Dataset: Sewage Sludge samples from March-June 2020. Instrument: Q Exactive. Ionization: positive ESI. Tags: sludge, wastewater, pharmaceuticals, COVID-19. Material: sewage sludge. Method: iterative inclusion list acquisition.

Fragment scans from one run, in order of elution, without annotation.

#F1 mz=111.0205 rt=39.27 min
Intense, above 30% of base peak: [88.0047	97.0099]
Moderate, 5-30%: [78.9949	106.0151	111.0207]
Faint, below 5%: [69.0707	78.9997]

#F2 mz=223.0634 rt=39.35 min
Intense, above 30% of base peak: [223.0633]
Moderate, 5-30%: [54.0469	55.0552	57.0708	58.0369	65.9389	69.0706	81.0704	92.0121	95.0859	109.1013	110.0494	123.1167	135.1167	205.1944	207.0320]

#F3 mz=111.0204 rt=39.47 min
Intense, above 30% of base peak: [88.0048	97.0099]
Moderate, 5-30%: [106.0150	111.0208]
Faint, below 5%: [69.0707	78.9950	78.9998]

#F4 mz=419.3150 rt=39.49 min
Intense, above 30% of base peak: [57.0708	71.0863	85.1017	149.0233]
Moderate, 5-30%: [133.0110	183.9244	292.3632]

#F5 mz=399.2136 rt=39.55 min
Intense, above 30% of base peak: [296.2942	399.2148]
Moderate, 5-30%: [57.0709	71.0862	219.0656	310.2827	329.1717	383.3855]
Faint, below 5%: [60.9532	92.0099	129.0545	147.0643	336.7596]

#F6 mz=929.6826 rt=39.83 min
Intense, above 30% of base peak: [469.3274	483.3442]
Moderate, 5-30%: [73.0713	92.0136	117.1297	139.9492	272.2217	366.3492	399.3253	453.8129	487.7693	681.8049	715.9973	751.3970]

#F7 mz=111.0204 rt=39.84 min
Intense, above 30% of base peak: [88.0048	97.0100]
Moderate, 5-30%: [106.0151	111.0209]
Faint, below 5%: [69.0706	78.9950]

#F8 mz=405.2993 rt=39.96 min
Intense, above 30% of base peak: [57.0708	71.0863	85.1017	149.0230]
Moderate, 5-30%: [92.0095	92.0144	125.8599	193.1200	223.7678	405.2975]

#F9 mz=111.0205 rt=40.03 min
Intense, above 30% of base peak: [88.0048	97.0100]
Moderate, 5-30%: [69.0707	106.0152	111.0209]
Faint, below 5%: [55.0551	78.9949	78.9996]

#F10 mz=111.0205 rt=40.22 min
Intense, above 30% of base peak: [88.0048	97.0100]
Moderate, 5-30%: [106.0151]
Faint, below 5%: [69.0707	78.9950	111.0207]

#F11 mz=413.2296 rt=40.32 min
Intense, above 30% of base peak: [413.2288]
Moderate, 5-30%: [70.9371	79.8705	171.0049	261.8629	329.1715	375.3139]

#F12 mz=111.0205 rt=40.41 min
Intense, above 30% of base peak: [88.0048	97.0100]
Moderate, 5-30%: [106.0151	111.0209]
Faint, below 5%: [78.9950	78.9999]

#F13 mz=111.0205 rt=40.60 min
Intense, above 30% of base peak: [88.0048	97.0099]
Moderate, 5-30%: [106.0151	111.0208]
Faint, below 5%: [69.0706	78.9950	78.9996]

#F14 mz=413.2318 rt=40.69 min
Intense, above 30% of base peak: [195.0282	233.0807	289.1433	413.2310]
Moderate, 5-30%: [69.0705	188.9821	242.0946	280.8147	287.1267	301.1074]
Faint, below 5%: [56.0769	62.9578	123.0568	177.2077]

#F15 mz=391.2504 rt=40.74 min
Intense, above 30% of base peak: [148.9903	149.0232	167.0007]
Moderate, 5-30%: [57.0708	71.0863	88.9696	130.9799	167.0332]
Faint, below 5%: [85.0655	212.2519	279.1262]

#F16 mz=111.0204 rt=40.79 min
Intense, above 30% of base peak: [88.0048	97.0100]
Moderate, 5-30%: [78.9950	106.0152	111.0209]
Faint, below 5%: [69.0707]

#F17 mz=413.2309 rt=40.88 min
Intense, above 30% of base peak: [413.2311]
Moderate, 5-30%: [83.8960	169.9104	188.9829	242.0951	301.1069]
Faint, below 5%: [73.0649	97.0973	187.8675	268.9557]

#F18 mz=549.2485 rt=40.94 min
Intense, above 30% of base peak: [549.2484]
Moderate, 5-30%: [61.0278	421.2360	433.2014	493.2588	521.2538]
Faint, below 5%: [61.0249	90.0608	128.0449	170.8276	254.1035	419.1830	420.2305	429.6796	447.2196	448.2254	476.2168]

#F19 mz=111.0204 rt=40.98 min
Intense, above 30% of base peak: [88.0048	97.0099]
Moderate, 5-30%: [106.0151	111.0209]
Faint, below 5%: [69.0705	78.9949]

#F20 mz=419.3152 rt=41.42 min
Intense, above 30% of base peak: [57.0708	71.0863	85.1019	149.0233]
Moderate, 5-30%: [91.0654	92.0131	160.9096	170.1350	253.0530	344.1972	364.3443	414.9144]

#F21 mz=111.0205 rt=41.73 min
Intense, above 30% of base peak: [88.0048	97.0099]
Moderate, 5-30%: [106.0151	111.0207]
Faint, below 5%: [69.0706	78.9950	78.9996]

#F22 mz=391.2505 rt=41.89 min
Intense, above 30% of base peak: [148.9903	149.0233]
Moderate, 5-30%: [57.0708	71.0863	167.0007	167.0336]
Faint, below 5%: [85.1018	88.9699	89.0604	130.9789	153.8468	154.0323	260.8241	327.7995]

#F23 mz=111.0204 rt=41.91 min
Intense, above 30% of base peak: [88.0048	97.0099]
Moderate, 5-30%: [106.0151	111.0210]
Faint, below 5%: [69.0707	78.9950]

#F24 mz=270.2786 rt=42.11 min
Intense, above 30% of base peak: [57.0708	158.1537	270.2788]
Moderate, 5-30%: [71.0863]
Faint, below 5%: [67.9244	92.0100	92.0147	139.0885]

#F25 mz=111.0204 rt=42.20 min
Intense, above 30% of base peak: [88.0048	97.0099]
Moderate, 5-30%: [69.0707	106.0151	111.0207]
Faint, below 5%: [55.0551	78.9949]

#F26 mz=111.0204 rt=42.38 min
Intense, above 30% of base peak: [88.0048	97.0100]
Moderate, 5-30%: [106.0151]
Faint, below 5%: [69.0707	78.9950	78.9997	111.0210]

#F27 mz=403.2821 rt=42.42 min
Intense, above 30% of base peak: [171.1378]
Moderate, 5-30%: [57.0709	73.0292	403.2813]

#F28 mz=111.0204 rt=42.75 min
Intense, above 30% of base peak: [88.0047	97.0099]
Moderate, 5-30%: [78.9950	106.0150	111.0208]
Faint, below 5%: [69.0705]

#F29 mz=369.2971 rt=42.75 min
Intense, above 30% of base peak: [369.2957]
Moderate, 5-30%: [95.0163	96.9956	313.2530]
Faint, below 5%: [57.0707	66.0375	71.0858	81.0007	115.0046	119.0525	119.8767	128.8783	149.0621	199.2075	203.1437	331.2660]

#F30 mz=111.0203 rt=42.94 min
Intense, above 30% of base peak: [88.0048	97.0099]
Moderate, 5-30%: [106.0152]
Faint, below 5%: [69.0706	78.9950	111.0210]

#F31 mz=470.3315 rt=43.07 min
Intense, above 30% of base peak: [470.3319]
Moderate, 5-30%: [57.0708	71.0861	78.9678	136.9723]
Faint, below 5%: [72.0902	108.9777	281.1393	343.8625	391.0434	435.0048	439.4456	439.7093]

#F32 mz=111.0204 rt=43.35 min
Intense, above 30% of base peak: [88.0048	97.0100]
Moderate, 5-30%: [106.0151	111.0209]
Faint, below 5%: [78.9949	78.9998]

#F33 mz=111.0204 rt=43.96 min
Intense, above 30% of base peak: [88.0048	97.0100]
Moderate, 5-30%: [78.9950	106.0152	111.0209]
Faint, below 5%: [69.0708]

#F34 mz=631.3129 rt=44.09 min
Intense, above 30% of base peak: [225.0924	631.3121]
Moderate, 5-30%: [74.0534	83.0109	140.9908	144.1491	194.1282	285.1128	296.9694	403.9327	447.6849]
Faint, below 5%: [52.9588]

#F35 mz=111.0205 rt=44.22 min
Intense, above 30% of base peak: [88.0048	97.0100]
Moderate, 5-30%: [106.0151	111.0209]
Faint, below 5%: [69.0707	78.9950	78.9998]

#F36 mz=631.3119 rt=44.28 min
Intense, above 30% of base peak: [631.3120]
Moderate, 5-30%: [83.0110	179.1036	194.1280	209.1146	225.0917	240.1150	285.1136]
Faint, below 5%: [53.9678	92.0112	127.0149	137.0568	165.0884	228.1757	238.0996	260.8527	367.1904	519.1896	613.6241]

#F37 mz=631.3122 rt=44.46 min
Intense, above 30% of base peak: [225.0921	631.3122]
Moderate, 5-30%: [83.0110	179.1037	194.1277	209.1145	240.1152	285.1140	367.1902]
Faint, below 5%: [96.0190	153.0526	165.0887	272.1327	300.8956	348.3518	484.1334]

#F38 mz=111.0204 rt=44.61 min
Intense, above 30% of base peak: [88.0048	97.0099]
Moderate, 5-30%: [106.0151]
Faint, below 5%: [57.9356	69.0704	78.9949	111.0207]

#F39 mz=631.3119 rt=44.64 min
Intense, above 30% of base peak: [631.3121]
Moderate, 5-30%: [83.0110	151.1095	179.1044	194.1274	225.0914	285.1136	519.1887]
Faint, below 5%: [64.8931	81.9929	92.0123	165.0892	209.1156	225.0698	234.9131	240.1178	282.9183	339.1629	407.4916	461.3363	484.0116	567.5757]

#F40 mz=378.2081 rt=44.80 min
Intense, above 30% of base peak: [335.1669	337.1818	355.1925]
Moderate, 5-30%: [108.9586	255.0661	257.0832	307.1740	333.1509	353.1779]
Faint, below 5%: [63.0148	71.0863	282.9096	282.9427	291.0682]

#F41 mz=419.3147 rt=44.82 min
Intense, above 30% of base peak: [57.0708	71.0863	85.1018	149.0232]
Moderate, 5-30%: [137.0595	177.0909]
Faint, below 5%: [53.0032	113.0964	127.1478	167.0340]

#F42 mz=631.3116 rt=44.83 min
Intense, above 30% of base peak: [225.0919	631.3121]
Moderate, 5-30%: [83.0110	165.0885	179.1043	194.1277	209.1150	240.1157	285.1121	367.1928]
Faint, below 5%: [92.0112	137.0574	139.1108	151.0731	151.1099	212.1382	225.1127	284.1057	339.1606	396.2319	473.1258	519.1840]

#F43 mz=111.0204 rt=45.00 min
Intense, above 30% of base peak: [88.0048	97.0100]
Moderate, 5-30%: [106.0152	111.0209]
Faint, below 5%: [78.9950]

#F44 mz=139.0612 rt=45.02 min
Intense, above 30% of base peak: [69.0456	116.9722	139.0613]
Moderate, 5-30%: [57.9357	111.0668	115.9643]
Faint, below 5%: [93.0703	98.9618	112.0511	121.0397	121.0509	121.1012]

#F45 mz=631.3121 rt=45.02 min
Intense, above 30% of base peak: [631.3121]
Moderate, 5-30%: [83.0111	179.1039	194.1275	209.1154	225.0917	285.1125	367.1926]
Faint, below 5%: [56.0706	92.0111	137.0569	151.0736	165.0891	176.9751	225.1128	240.1164	284.1054	318.0136	339.1587	396.2297	445.6812	519.1853]

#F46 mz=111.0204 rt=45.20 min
Intense, above 30% of base peak: [88.0048	97.0099]
Moderate, 5-30%: [106.0152]
Faint, below 5%: [78.9949	111.0208]

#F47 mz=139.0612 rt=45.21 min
Intense, above 30% of base peak: [69.0455	116.9721	139.0612]
Moderate, 5-30%: [57.9357	111.0667	115.9642]
Faint, below 5%: [92.0119	98.9621	112.0508	121.0394	121.0508]

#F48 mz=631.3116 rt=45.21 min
Intense, above 30% of base peak: [631.3118]
Moderate, 5-30%: [83.0109	165.0889	179.1035	194.1278	209.1145	225.0915	285.1130	367.1912]
Faint, below 5%: [77.8793	92.0097	92.0144	96.0183	129.8955	151.0728	151.1094	158.9100	240.1153	339.1624	396.2286]

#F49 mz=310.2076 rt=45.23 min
Intense, above 30% of base peak: [310.2072]
Moderate, 5-30%: [57.0707	71.0863	72.0452	161.0645	163.0271	183.0780	207.0540	233.0702	251.0799	277.0975]
Faint, below 5%: [93.8678]

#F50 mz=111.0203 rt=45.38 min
Intense, above 30% of base peak: [88.0048	97.0100]
Moderate, 5-30%: [106.0151]
Faint, below 5%: [78.9950	111.0208]

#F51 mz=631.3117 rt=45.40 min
Intense, above 30% of base peak: [631.3118]
Moderate, 5-30%: [83.0111	194.1278	225.0919	285.1126]
Faint, below 5%: [92.0123	137.0570	138.0653	151.0722	151.1097	165.0888	179.1043	209.1153	210.1580	234.1717	240.1157	243.1005	339.1587	367.1915	519.1852	532.8698]

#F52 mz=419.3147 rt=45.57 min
Intense, above 30% of base peak: [57.0708	71.0863	85.1017	149.0231]
Faint, below 5%: [65.9967	94.0767	127.0499	372.1824]

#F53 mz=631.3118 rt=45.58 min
Intense, above 30% of base peak: [225.0918	631.3123]
Moderate, 5-30%: [83.0110	151.1096	165.0888	179.1044	194.1274	209.1152	284.1060	285.1124	367.1916]
Faint, below 5%: [86.9755	92.0097	137.0576	143.9420	151.0731	240.1142	339.1587	443.0757	519.1841	614.9785]

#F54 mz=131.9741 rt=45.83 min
Intense, above 30% of base peak: [62.9299	88.0048	97.0099	98.0077	121.9663]
Moderate, 5-30%: [86.0971	89.0024	106.0148	107.0127	115.9643	116.9723	117.9601]
Faint, below 5%: [54.0147	69.0118	78.9995	90.9041	100.0244	118.0353	118.1491]

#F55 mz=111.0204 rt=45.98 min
Intense, above 30% of base peak: [88.0048	97.0099]
Moderate, 5-30%: [106.0151]
Faint, below 5%: [78.9950	78.9998	87.0046	111.0208]

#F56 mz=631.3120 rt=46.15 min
Intense, above 30% of base peak: [631.3125]
Moderate, 5-30%: [83.0111	92.0121	194.1276	209.1152	225.0916	240.1151	367.1937	590.4026]
Faint, below 5%: [76.0522	78.0182	134.9674	165.0898	200.0873	212.1385]

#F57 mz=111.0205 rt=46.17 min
Intense, above 30% of base peak: [88.0048	97.0099]
Moderate, 5-30%: [106.0151]
Faint, below 5%: [78.9950	87.0045	96.0096	111.0210]

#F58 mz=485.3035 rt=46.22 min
Intense, above 30% of base peak: [50.0060	53.9310	77.0123	170.2221	329.1725	459.5286	474.5196]

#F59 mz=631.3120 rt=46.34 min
Intense, above 30% of base peak: [225.0918	631.3125]
Moderate, 5-30%: [83.0109	91.0581	92.0127	132.1260	179.1041	194.1276	209.1142	285.1146	367.1902	621.4465]
Faint, below 5%: [72.8964	95.0475	252.7589	304.7987]

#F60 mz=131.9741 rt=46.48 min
Intense, above 30% of base peak: [62.9299	86.0969	88.0048	97.0099	98.0076	121.9662]
Moderate, 5-30%: [62.9270	88.8914	89.0026	103.9561	106.0150	106.1113	115.9642	116.9859	117.9600]
